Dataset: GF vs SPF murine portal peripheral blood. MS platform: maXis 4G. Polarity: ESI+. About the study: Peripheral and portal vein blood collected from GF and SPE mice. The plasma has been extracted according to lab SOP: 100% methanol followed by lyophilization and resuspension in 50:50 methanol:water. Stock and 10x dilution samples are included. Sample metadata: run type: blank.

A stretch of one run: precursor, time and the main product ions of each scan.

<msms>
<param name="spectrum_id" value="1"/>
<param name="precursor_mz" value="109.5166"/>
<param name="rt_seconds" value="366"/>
<mass_to_charge>78.0003 82.9979 86.0076 87.0054 95.0128 96.0107 99.0136 105.0158</mass_to_charge>
<I>214 38 46 1000 32 594 52 81</I>
</msms>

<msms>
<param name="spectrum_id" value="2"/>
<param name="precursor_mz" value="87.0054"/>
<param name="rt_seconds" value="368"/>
<mass_to_charge>77.9991 82.9835 84.0153 87.0054</mass_to_charge>
<I>283 697 381 1000</I>
</msms>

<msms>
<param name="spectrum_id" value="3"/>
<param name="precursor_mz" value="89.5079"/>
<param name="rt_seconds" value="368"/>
<mass_to_charge>78.0001 86.0072 87.0055</mass_to_charge>
<I>138 35 1000</I>
</msms>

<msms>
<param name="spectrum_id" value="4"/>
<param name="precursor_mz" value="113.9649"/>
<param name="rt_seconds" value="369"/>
<mass_to_charge>81.9665 81.9971 82.9763 82.9941 83.0586 85.0674 90.9489 91.0023 92.0009 97.9703 99.0096 100.0084 100.0291 100.9445 101.0067 102.9557 103.0126 103.9495 104.9463 108.0140 108.9601 111.0196 112.0152 113.9644</mass_to_charge>
<I>8 21 7 12 8 9 224 96 66 16 16 88 8 76 40 11 12 8 7 19 29 13 8 1000</I>
</msms>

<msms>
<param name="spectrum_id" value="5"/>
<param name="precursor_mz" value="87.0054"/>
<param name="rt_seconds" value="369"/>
<mass_to_charge>78.0001 81.9979 84.0152 85.0186 87.0056</mass_to_charge>
<I>235 142 361 127 1000</I>
</msms>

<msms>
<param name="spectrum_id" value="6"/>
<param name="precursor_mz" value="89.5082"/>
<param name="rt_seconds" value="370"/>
<mass_to_charge>78.0001 82.9976 87.0053</mass_to_charge>
<I>144 35 1000</I>
</msms>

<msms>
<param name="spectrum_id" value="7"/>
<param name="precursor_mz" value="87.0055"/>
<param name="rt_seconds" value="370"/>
<mass_to_charge>75.0114 77.0041 81.9979 82.9815 84.0171 87.0051</mass_to_charge>
<I>699 208 190 164 588 1000</I>
</msms>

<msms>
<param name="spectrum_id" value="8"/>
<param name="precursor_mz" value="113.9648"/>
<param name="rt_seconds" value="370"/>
<mass_to_charge>80.9991 81.9975 90.9493 91.0024 91.0237 92.0005 94.0014 97.9711 99.0097 100.0086 100.9452 101.0058 101.9471 103.0101 104.0085 107.0147 108.9608 111.0170 111.9949 112.0180 113.9647</mass_to_charge>
<I>9 45 295 170 23 83 10 13 12 44 74 34 10 24 21 10 52 9 10 12 1000</I>
</msms>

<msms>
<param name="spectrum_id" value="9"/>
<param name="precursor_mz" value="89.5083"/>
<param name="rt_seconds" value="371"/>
<mass_to_charge>78.0001 82.9978 86.0074 87.0054</mass_to_charge>
<I>117 34 46 1000</I>
</msms>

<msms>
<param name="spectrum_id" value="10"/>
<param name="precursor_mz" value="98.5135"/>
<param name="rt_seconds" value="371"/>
<mass_to_charge>78.0002 82.9974 86.0081 87.0055 96.0107</mass_to_charge>
<I>192 53 71 1000 669</I>
</msms>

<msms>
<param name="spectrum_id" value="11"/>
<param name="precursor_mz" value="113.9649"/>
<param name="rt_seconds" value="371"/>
<mass_to_charge>81.9970 83.0636 90.9494 91.0026 91.0698 91.9480 92.0019 99.0065 100.0110 100.0287 100.9443 103.0123 108.9573 109.0130 113.9654</mass_to_charge>
<I>17 18 454 258 17 19 43 16 55 25 58 26 29 17 1000</I>
</msms>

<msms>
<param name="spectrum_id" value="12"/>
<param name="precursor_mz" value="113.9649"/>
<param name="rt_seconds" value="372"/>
<mass_to_charge>81.9972 82.9945 83.0626 86.9983 87.9945 89.9401 89.9711 90.9491 91.0026 91.0235 91.0381 92.0000 93.0051 95.0168 98.9767 99.0063 100.0076 100.9451 101.0044 103.0124 104.0104 108.9598 111.0093 111.9840 113.9653</mass_to_charge>
<I>72 10 9 12 10 10 13 287 282 10 12 78 10 15 9 23 67 87 28 40 17 40 10 9 1000</I>
</msms>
